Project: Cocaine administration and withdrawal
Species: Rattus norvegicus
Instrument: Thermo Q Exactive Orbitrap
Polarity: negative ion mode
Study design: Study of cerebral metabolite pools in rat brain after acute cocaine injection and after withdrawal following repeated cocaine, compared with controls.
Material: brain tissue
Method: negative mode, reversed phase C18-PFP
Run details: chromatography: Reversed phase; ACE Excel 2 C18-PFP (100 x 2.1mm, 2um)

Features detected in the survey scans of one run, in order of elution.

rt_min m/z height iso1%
6.08 915.6 1.8e4 -
6.08 782.8 1.6e4 -
6.08 817.5 1.5e4 -
6.08 699.4 1.5e4 -
6.08 887.6 1.4e4 -
6.08 933.5 1.3e4 -
6.08 928.8 1.1e4 -
6.08 401.1 1.1e4 -
6.08 730.6 1.1e4 -
6.08 923.4 9.0e3 -
6.08 433.4 8.7e3 -
6.08 893.9 8.4e3 -
6.08 953.0 7.3e3 -
6.08 651.7 7.2e3 -
6.08 736.6 6.0e3 -
6.09 343.3 5.2e4 -
6.09 964.3 1.8e4 -
6.09 430.5 1.1e4 -
6.09 809.6 1.1e4 -
6.09 899.1 1.1e4 -
6.09 955.2 1.0e4 -
6.09 927.5 9.7e3 -
6.09 820.3 9.4e3 -
6.09 250.3 8.7e3 -
6.09 839.9 8.1e3 -
6.09 431.4 7.3e3 -
6.09 400.7 6.2e3 -
6.09 633.6 2.9e4 -
6.09 923.0 1.2e4 -
6.09 694.6 1.0e4 -
6.09 595.5 9.1e3 -
6.09 932.7 9.0e3 -
6.09 942.2 9.0e3 -
6.09 870.4 8.1e3 -
6.09 361.3 7.7e3 -
6.09 422.6 6.5e3 -
6.09 550.6 6.3e3 -
6.10 340.8 2.6e4 -
6.10 860.1 2.6e4 -
6.10 781.8 1.4e4 -
6.10 676.8 1.3e4 -
6.10 895.7 1.3e4 -
6.10 900.4 1.2e4 -
6.10 792.8 1.1e4 -
6.10 556.3 7.6e3 -
6.10 745.9 7.6e3 -
6.10 709.6 7.4e3 -
6.10 796.5 7.2e3 -
6.11 351.4 4.4e4 -
6.11 658.7 2.4e4 -
6.11 773.6 2.1e4 -
6.11 890.3 2.1e4 -
6.11 695.3 1.1e4 -
6.11 822.1 1.0e4 -
6.11 161.1 9.9e3 -
6.11 985.3 9.6e3 48
6.11 802.5 9.5e3 -
6.11 828.2 8.0e3 -
6.11 916.7 7.8e3 -
6.11 780.2 7.4e3 -
6.11 786.5 6.9e3 -
6.11 787.5 6.9e3 -
6.11 868.5 6.1e3 -
6.12 533.5 4.5e4 51
6.12 653.4 2.0e4 -
6.12 711.3 1.4e4 -
6.12 905.5 1.4e4 -
6.12 958.9 1.2e4 -
6.12 955.6 1.2e4 -
6.12 884.7 1.1e4 -
6.12 950.1 9.4e3 -
6.12 835.6 8.7e3 -
6.12 626.2 7.7e3 -
6.12 984.6 7.3e3 -
6.12 907.7 7.2e3 -
6.12 429.4 2.1e4 -
6.12 915.1 2.0e4 -
6.12 791.4 1.4e4 -
6.12 883.7 1.2e4 -
6.12 628.5 1.0e4 -
6.12 631.4 1.0e4 -
6.12 801.4 9.9e3 -
6.12 582.4 9.4e3 -
6.12 961.0 8.6e3 -
6.12 829.0 8.0e3 -
6.12 857.4 7.4e3 -
6.12 815.2 6.9e3 -
6.12 315.3 6.8e3 -
6.12 441.4 6.6e3 -
6.13 879.5 1.5e4 -
6.13 823.6 1.5e4 -
6.13 848.2 1.3e4 -
6.13 754.5 9.3e3 -
6.13 735.5 8.3e3 -
6.13 580.9 7.8e3 -
6.13 837.7 7.5e3 -
6.13 643.5 7.1e3 -
6.14 979.3 2.6e4 -
6.14 698.6 1.8e4 -
6.14 740.5 1.7e4 -
